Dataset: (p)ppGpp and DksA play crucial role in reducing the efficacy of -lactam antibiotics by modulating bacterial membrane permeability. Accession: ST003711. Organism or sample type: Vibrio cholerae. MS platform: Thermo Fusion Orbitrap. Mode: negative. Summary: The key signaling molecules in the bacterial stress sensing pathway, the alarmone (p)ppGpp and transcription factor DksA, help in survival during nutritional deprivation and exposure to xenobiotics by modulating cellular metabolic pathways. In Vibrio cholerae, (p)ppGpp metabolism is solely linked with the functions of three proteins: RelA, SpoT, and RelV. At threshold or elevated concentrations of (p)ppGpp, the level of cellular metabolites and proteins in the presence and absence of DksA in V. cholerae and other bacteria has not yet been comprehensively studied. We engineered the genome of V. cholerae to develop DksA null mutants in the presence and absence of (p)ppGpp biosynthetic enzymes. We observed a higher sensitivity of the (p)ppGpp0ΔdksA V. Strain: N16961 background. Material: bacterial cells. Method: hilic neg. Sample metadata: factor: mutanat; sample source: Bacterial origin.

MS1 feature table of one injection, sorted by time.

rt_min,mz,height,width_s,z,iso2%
5.67,380.7679,8.9e3,34,-,-
5.67,314.9803,8.1e3,34,-,-
5.67,198.9650,7.3e3,7,-,-
5.67,310.9580,7.2e3,21,-,-
5.67,262.8690,6.8e3,7,-,-
5.67,335.0389,6.5e3,27,-,-
5.67,296.9189,6.0e3,30,-,-
5.67,310.9111,5.9e3,27,-,-
5.67,220.9960,5.8e3,35,-,-
5.67,392.9084,5.7e3,12,-,-
5.70,276.9886,3.0e4,7,-,-
5.70,304.8378,1.9e4,30,-,-
5.70,238.9367,1.2e4,28,-,-
5.70,151.0399,7.4e3,53,-,-
5.70,306.8354,6.0e3,30,-,-
5.70,169.0869,5.8e3,37,-,-
5.70,458.8233,5.3e3,19,-,-
5.70,267.1967,5.2e3,30,-,-
5.70,162.9398,5.2e3,21,-,-
5.70,422.8465,4.9e3,16,-,-
5.73,116.9723,3.7e4,39,-,-
5.73,234.9759,3.5e4,51,-,-
5.73,302.8405,2.5e4,35,-,-
5.73,212.9339,1.3e4,25,-,-
5.73,137.9178,8.9e3,59,-,-
5.73,288.8638,8.6e3,32,-,-
5.73,173.0931,8.1e3,11,-,-
5.73,528.6330,6.9e3,34,-,-
5.73,264.8846,5.3e3,28,-,-
5.73,300.7540,5.2e3,21,-,-
5.73,157.0507,5.1e3,41,-,-
5.73,118.0409,5.1e3,27,-,-
5.73,214.9600,5.0e3,7,-,-
5.73,602.5657,4.9e3,30,-,-
5.76,134.9433,2.8e4,35,-,-
5.76,174.9924,1.6e4,34,-,-
5.76,118.9693,1.3e4,41,-,-
5.76,275.0541,8.6e3,12,-,-
5.76,123.0279,8.6e3,168,-,-
5.76,286.8901,8.6e3,18,-,-
5.76,400.8176,8.0e3,28,-,-
5.76,158.0457,7.7e3,16,-,-
5.76,328.9006,7.1e3,25,-,-
5.76,338.9294,6.8e3,30,-,-
5.76,360.7992,6.5e3,30,-,-
5.76,360.8227,6.4e3,27,-,-
5.76,143.0210,5.8e3,21,-,-
5.76,336.9138,4.8e3,19,-,-
5.76,460.8204,4.8e3,18,-,-
5.79,165.0405,1.9e4,35,-,-
5.79,238.0651,1.6e4,27,-,-
5.79,244.0828,1.5e4,14,-,-
5.79,310.9943,1.2e4,37,-,-
5.79,262.8456,8.3e3,28,-,-
5.79,134.9255,7.1e3,35,-,-
5.79,424.8621,7.0e3,14,-,-
5.79,322.7441,6.6e3,35,-,-
5.79,402.8149,5.7e3,23,-,-
5.79,248.8116,5.1e3,16,-,-
5.79,380.2249,4.8e3,14,-,-
5.79,328.8175,4.8e3,18,-,-
5.82,261.0553,4.1e4,9,-,-
5.82,227.0329,1.6e4,30,-,-
5.82,158.9950,1.3e4,44,-,-
5.82,254.9681,1.1e4,27,-,-
5.82,227.9368,1.1e4,7,-,-
5.82,256.9030,9.3e3,7,-,-
5.82,257.0281,8.9e3,30,-,-
5.82,185.0455,7.2e3,11,-,-
5.82,154.9986,6.5e3,9,-,-
5.82,238.9941,6.4e3,30,-,-
5.82,532.2626,6.3e3,9,-,-
5.82,123.0086,5.9e3,43,-,-
5.82,442.7685,4.9e3,11,-,-
5.85,228.9078,3.8e4,30,-,-
5.85,252.9524,3.2e4,19,-,-
5.85,273.0021,2.6e4,25,-,-
5.85,417.5716,2.1e4,11,2,-
5.85,212.9808,1.9e4,9,-,-
5.85,230.9050,1.7e4,25,-,-
5.85,326.8850,1.3e4,25,-,-
5.85,348.9139,1.1e4,7,-,-
5.85,236.9784,1.1e4,19,-,-
5.85,214.9964,9.3e3,16,-,-
5.85,350.9295,8.8e3,19,-,-
5.85,154.9751,7.4e3,25,-,-
5.85,362.7965,7.0e3,34,-,-
5.85,217.9709,6.5e3,19,-,-
5.85,301.1043,6.5e3,9,-,-
5.85,352.9451,6.2e3,16,-,-
5.85,328.8825,5.9e3,18,-,-
5.85,172.1059,5.0e3,30,-,-
5.85,199.0224,4.7e3,21,-,-
5.88,71.0137,5.9e4,21,-,-
5.88,145.0505,3.2e4,11,-,-
5.88,276.9886,2.6e4,7,-,-
5.88,352.0645,1.8e4,12,-,-
5.88,405.5446,1.1e4,7,-,-
5.88,117.0344,1.0e4,5,-,-
5.88,214.0722,7.3e3,12,-,-
5.88,170.0456,7.2e3,14,-,-
5.88,203.0231,7.0e3,51,-,-
5.88,229.0299,5.6e3,23,-,-
5.88,275.0887,5.5e3,7,-,-
5.88,264.8429,5.2e3,32,-,-
5.88,173.1183,5.0e3,27,-,-
5.90,205.0830,5.6e4,12,-,-
5.90,173.0091,4.4e4,9,-,-
5.90,116.0715,4.2e4,64,-,-
5.90,188.0564,3.0e4,16,-,-
5.90,192.0877,2.8e4,19,-,-
5.90,200.0565,2.8e4,18,-,-
5.90,295.0339,1.5e4,7,-,-
5.90,540.0541,1.3e4,11,-,-
5.90,103.0399,1.3e4,16,-,-
5.90,331.0106,1.2e4,7,-,-
5.90,368.9663,1.1e4,7,-,-
5.90,229.9525,1.1e4,9,-,-
5.90,294.9031,1.1e4,12,-,-
5.90,239.0675,1.1e4,7,-,-
5.90,277.0866,1.1e4,11,-,-
5.90,344.7914,9.2e3,14,-,-
5.90,285.9295,7.2e3,9,-,-
5.90,159.9922,6.5e3,35,-,-
5.90,330.8146,5.5e3,14,-,-
5.93,784.1505,5.7e4,7,1,-
5.93,156.0301,3.4e4,9,-,-
5.93,846.0749,3.1e4,7,1,-
5.93,425.5690,3.0e4,9,-,-
5.93,404.5533,2.8e4,9,-,-
5.93,189.0880,2.5e4,9,-,-
5.93,422.5340,2.5e4,7,-,-
5.93,85.0293,2.0e4,14,-,-
5.93,130.0508,1.5e4,21,-,-
5.93,114.0195,1.4e4,51,-,-
5.93,346.1621,1.2e4,11,-,-
5.93,175.0611,9.6e3,27,-,-
5.93,245.0781,8.1e3,9,-,-
5.93,310.9345,6.2e3,16,-,-
5.93,384.8671,5.7e3,19,-,-
5.93,254.8848,5.6e3,21,-,-
5.93,314.0649,5.0e3,9,-,-
5.96,352.9971,5.9e4,11,-,-
5.96,354.9941,3.3e4,11,-,-
5.96,804.0645,3.1e4,9,-,-
5.96,383.5483,2.7e4,5,-,-
5.96,316.1516,2.7e4,11,-,-
5.96,356.9929,2.2e4,9,-,-
5.96,161.0567,2.1e4,11,-,-
5.96,590.0799,1.8e4,7,-,-
5.96,186.0173,1.3e4,7,-,-
5.96,418.5612,9.9e3,7,-,-
5.96,348.0873,7.6e3,7,-,-
5.96,262.9732,6.6e3,9,-,-
5.99,486.0435,4.5e4,9,-,-
5.99,468.0329,2.7e4,9,-,-
5.99,135.8947,1.6e4,28,-,-
5.99,177.0404,1.5e4,19,-,-
5.99,103.0035,1.2e4,32,-,-
5.99,219.0987,8.0e3,7,-,-
5.99,270.0734,6.6e3,9,-,-
5.99,250.0934,6.6e3,9,-,-
6.02,554.0203,6.0e4,7,-,-
6.02,165.0192,5.5e4,71,-,-
6.02,358.1440,5.4e4,9,-,-
6.02,781.0302,4.8e4,5,-,-
6.02,175.0247,4.1e4,11,-,-
6.02,218.0671,3.9e4,11,-,-
6.02,374.0628,3.7e4,7,-,-
6.02,716.0517,3.4e4,7,-,-
6.02,195.0510,3.3e4,14,-,-
6.02,538.0463,3.2e4,7,-,-
6.02,163.0247,3.1e4,11,-,-
6.02,378.0978,2.6e4,9,-,-
6.02,181.9859,2.4e4,9,-,-
6.02,248.0777,2.3e4,7,-,-
6.02,189.0404,2.3e4,9,-,-
6.02,146.0663,1.9e4,11,-,-
6.02,580.0468,1.7e4,7,-,-
6.02,299.0999,1.5e4,7,-,-
6.02,72.9929,1.4e4,23,-,-
6.02,203.0561,9.2e3,9,-,-
6.02,112.0402,6.5e3,44,-,-
6.05,242.0672,6.0e4,7,-,-
6.05,791.0841,5.7e4,7,-,-
6.05,373.1003,5.2e4,9,-,-
6.05,112.9371,4.4e4,7,-,-
6.05,146.0619,3.4e4,11,-,-
6.05,146.5167,3.1e4,7,-,-
6.05,455.0975,2.9e4,12,-,-
6.05,360.1414,2.9e4,9,-,-
6.05,145.5770,2.8e4,9,-,-
6.05,304.0675,2.8e4,7,-,-
6.05,308.0989,2.5e4,7,-,-
6.05,274.0571,2.5e4,9,-,-
6.05,317.0992,2.3e4,7,-,-
6.05,125.0243,2.2e4,11,-,-
6.05,321.0496,2.0e4,11,-,-
6.05,186.0408,2.0e4,11,-,-
6.05,765.0562,1.9e4,7,-,-
6.05,278.0883,1.9e4,7,-,-
6.05,344.0327,1.8e4,7,-,-
6.05,498.0435,1.8e4,9,-,-
6.05,557.0805,1.7e4,14,-,-
6.05,390.0559,1.7e4,9,-,-
6.05,249.0552,1.4e4,7,-,-
6.05,546.0647,1.4e4,7,-,-
6.05,157.0141,1.2e4,12,-,-
6.05,230.0671,1.2e4,19,-,-
6.05,303.0836,1.1e4,7,-,-
6.05,628.0565,1.1e4,7,-,-
6.05,185.9998,1.1e4,7,-,-
6.05,528.0542,1.0e4,7,-,-
6.05,149.0088,1.0e4,9,-,-
6.05,118.9984,9.1e3,23,-,-
6.05,332.1467,9.1e3,9,-,-
6.05,129.0322,8.8e3,9,-,-
6.08,213.0171,5.6e4,11,-,-
6.08,168.0278,4.8e4,11,-,-
6.08,516.0541,4.2e4,11,-,-
6.08,123.9019,4.1e4,12,-,-
6.08,294.0832,4.0e4,7,-,-
6.08,183.9707,3.7e4,11,-,-
6.08,145.0141,3.3e4,16,-,-
6.08,134.8659,2.9e4,12,-,-
6.08,233.0304,2.8e4,9,-,-
6.08,288.1202,2.8e4,9,-,-
6.08,210.9918,2.8e4,9,-,-
6.08,406.5429,2.8e4,9,-,-
6.08,711.1278,2.7e4,7,-,-
6.08,136.8631,2.5e4,11,-,-
6.08,523.1684,2.5e4,7,-,-
6.08,244.0139,2.5e4,11,-,-
6.08,276.0727,2.1e4,7,-,-
6.08,262.0571,2.0e4,7,-,-
6.08,215.1037,1.8e4,9,-,-
6.08,211.0013,1.8e4,12,-,-
6.08,125.9001,1.6e4,12,-,-
6.08,226.9963,1.4e4,11,-,-
6.08,261.9869,1.4e4,9,-,-
6.08,230.0074,1.4e4,11,-,-
6.08,389.0793,1.2e4,7,-,-
6.08,201.9813,1.2e4,9,-,-
6.08,232.0463,1.2e4,9,-,-
6.08,158.9389,8.3e3,9,-,-
6.08,187.0248,8.3e3,11,-,-
6.11,526.1183,4.9e4,9,-,-
6.11,574.0595,4.7e4,9,-,-
6.11,88.9879,4.2e4,25,-,-
6.11,493.1090,4.2e4,7,-,-
6.11,231.0988,3.9e4,14,-,-
6.11,344.0403,3.4e4,9,-,-
6.11,98.9557,3.4e4,7,-,-
6.11,531.0650,2.6e4,9,-,-
6.11,562.0951,2.6e4,9,-,-
6.11,257.0069,2.3e4,16,-,-
6.11,356.0156,2.2e4,11,-,-
6.11,347.1098,2.2e4,9,-,-
6.11,398.5456,2.0e4,7,-,-
6.11,156.0665,2.0e4,14,-,-
6.11,304.0611,1.9e4,12,-,-
6.11,380.0947,1.7e4,9,-,-
6.11,373.5541,1.6e4,7,-,-
6.11,556.0491,1.4e4,14,-,-
6.11,321.0877,1.4e4,11,-,-
6.11,125.8989,1.2e4,12,-,-
6.11,241.0944,1.2e4,9,-,-
6.14,205.0354,5.4e4,16,-,-
6.14,687.1071,5.4e4,9,-,-
6.14,459.6838,5.4e4,9,2,-
6.14,196.9761,4.7e4,5,-,-
6.14,398.0535,4.1e4,9,-,-
6.14,330.0611,4.1e4,12,-,-
6.14,589.2100,3.4e4,7,-,-
6.14,474.1466,3.4e4,7,-,-
6.14,620.0540,3.3e4,7,-,-
6.14,246.0175,3.2e4,25,-,-
6.14,274.1047,3.1e4,9,-,-
6.14,354.0616,2.2e4,7,-,-
6.14,142.0508,2.0e4,28,-,-
6.14,343.5516,1.8e4,7,-,-
6.14,179.0197,1.6e4,23,-,-
6.14,185.0567,1.6e4,12,-,-
6.14,423.0333,1.5e4,9,-,-
6.14,420.9963,1.4e4,7,-,-
6.14,354.0003,1.2e4,9,-,-
6.14,376.0658,1.1e4,9,-,-
6.14,203.0673,1.1e4,12,-,-
6.14,478.1141,8.3e3,7,-,-
6.14,216.0514,6.4e3,7,-,-
6.17,499.1073,5.6e4,9,-,-
6.17,655.1608,5.5e4,7,-,-
6.17,571.1284,5.3e4,9,-,-
6.17,403.0762,4.7e4,7,-,-
6.17,405.0917,4.3e4,7,-,-
6.17,665.1455,3.9e4,9,-,-
6.17,527.1020,3.3e4,5,-,-
6.17,497.0915,2.8e4,7,-,-
6.17,215.0674,2.7e4,9,-,-
6.17,343.0203,2.4e4,7,-,-
6.17,337.0558,2.3e4,12,-,-
6.17,483.0426,2.0e4,9,-,-
6.17,347.0531,1.9e4,12,-,-
6.17,606.6543,1.9e4,7,-,-
6.17,518.0697,1.8e4,7,-,-
6.17,495.0425,1.7e4,7,-,-
6.17,493.0267,1.6e4,7,-,-
6.17,178.0721,1.5e4,14,-,-
6.17,303.0125,1.4e4,11,-,-
6.17,421.0351,1.4e4,7,-,-
6.17,765.1011,1.4e4,9,-,-
6.17,363.6109,1.4e4,7,-,-
6.17,270.9319,1.3e4,16,-,-
6.17,198.0174,1.1e4,21,-,-
6.17,419.9887,1.1e4,7,-,-
6.20,588.6561,6.0e4,9,2,-
6.20,603.6611,4.6e4,7,2,-
6.20,504.2075,3.7e4,7,2,-
6.20,439.0860,3.6e4,19,-,-
6.20,481.0966,3.2e4,7,-,-
6.20,338.0666,2.8e4,7,-,-
6.20,271.0340,2.6e4,7,-,-
6.20,588.0752,2.5e4,11,-,-
6.20,485.0582,2.3e4,7,-,-
6.20,554.0627,2.2e4,7,-,-
6.20,305.0281,1.7e4,14,-,-
6.20,389.1316,1.7e4,7,-,-
6.20,329.0305,1.5e4,9,-,-
6.20,351.0004,1.5e4,7,-,-
6.20,171.0774,1.4e4,11,-,-
6.20,442.0527,1.3e4,9,-,-
6.20,363.0349,1.1e4,7,-,-
6.20,362.1207,1.0e4,9,-,-
6.20,169.8771,8.8e3,41,-,-
6.23,134.0471,6.0e4,80,-,-
6.23,375.1160,3.5e4,7,-,-
6.23,334.1258,3.2e4,9,-,-
6.23,638.0311,2.2e4,7,-,-
6.23,360.9848,1.4e4,9,-,-
6.23,468.6888,1.3e4,7,-,-
6.23,283.1050,1.1e4,7,-,-
6.23,384.9952,1.0e4,9,-,-
6.23,463.9782,8.7e3,9,-,-
6.23,122.0327,5.6e3,51,-,-
6.26,74.0246,4.5e4,14,-,-
6.26,604.0703,3.2e4,7,-,-
6.26,283.0704,2.6e4,7,-,-
6.26,332.9552,2.3e4,7,-,-
6.26,213.0881,2.0e4,7,-,-
6.26,145.0981,1.6e4,7,-,-
6.26,229.0831,1.5e4,7,-,-
6.26,199.0013,1.3e4,18,-,-
6.26,222.9416,1.2e4,11,-,-
6.26,358.0546,1.2e4,7,-,-
6.26,306.9393,1.2e4,7,-,-
6.26,410.0275,1.1e4,12,-,-
6.26,361.0668,1.0e4,11,-,-
6.29,444.0329,4.4e4,14,-,-
6.29,213.0041,4.0e4,34,-,-
6.29,320.1102,3.8e4,7,-,-
6.29,411.0214,3.7e4,11,-,-
6.29,519.0525,3.4e4,9,-,-
6.29,291.0836,3.3e4,21,-,-
6.29,127.0512,2.4e4,11,-,-
6.29,243.0390,2.0e4,9,-,-
6.29,431.0363,1.8e4,9,-,-
6.29,343.0914,1.7e4,7,-,-
6.29,308.9784,1.4e4,9,-,-
6.29,310.9941,1.2e4,12,-,-
6.29,241.0120,1.1e4,9,-,-
6.29,378.9815,1.1e4,11,-,-
6.29,398.0262,1.1e4,9,-,-
6.29,136.9644,1.0e4,32,-,-
6.29,457.9774,9.3e3,7,-,-
6.29,404.9164,9.2e3,11,-,-
6.29,561.9553,7.1e3,23,-,-
6.29,213.1860,5.4e3,48,-,-
6.32,394.9554,5.6e4,12,-,-
6.32,492.9324,4.7e4,11,-,-
6.32,326.9890,4.6e4,11,-,-
6.32,268.9835,4.5e4,12,-,-
6.32,266.9678,3.9e4,9,-,-
6.32,420.0218,3.6e4,11,-,-
6.32,421.0057,2.9e4,11,-,-
6.32,445.0160,2.8e4,9,-,-
6.32,415.0052,2.5e4,7,-,-
6.32,324.9733,2.4e4,9,-,-
6.32,340.9682,1.9e4,9,-,-
6.32,628.8656,1.9e4,12,-,-
6.32,402.0112,1.9e4,14,-,-
6.32,530.8883,1.9e4,12,-,-
6.32,354.9839,1.8e4,11,-,-
6.32,399.0101,1.7e4,12,-,-
6.32,337.0825,1.6e4,7,-,-
6.32,429.0206,1.3e4,9,-,-
6.32,497.9838,1.1e4,11,-,-
6.32,505.9887,1.1e4,27,-,-
6.32,523.9992,1.0e4,12,-,-
6.32,254.9004,1.0e4,7,-,-
6.32,476.9584,1.0e4,9,-,-
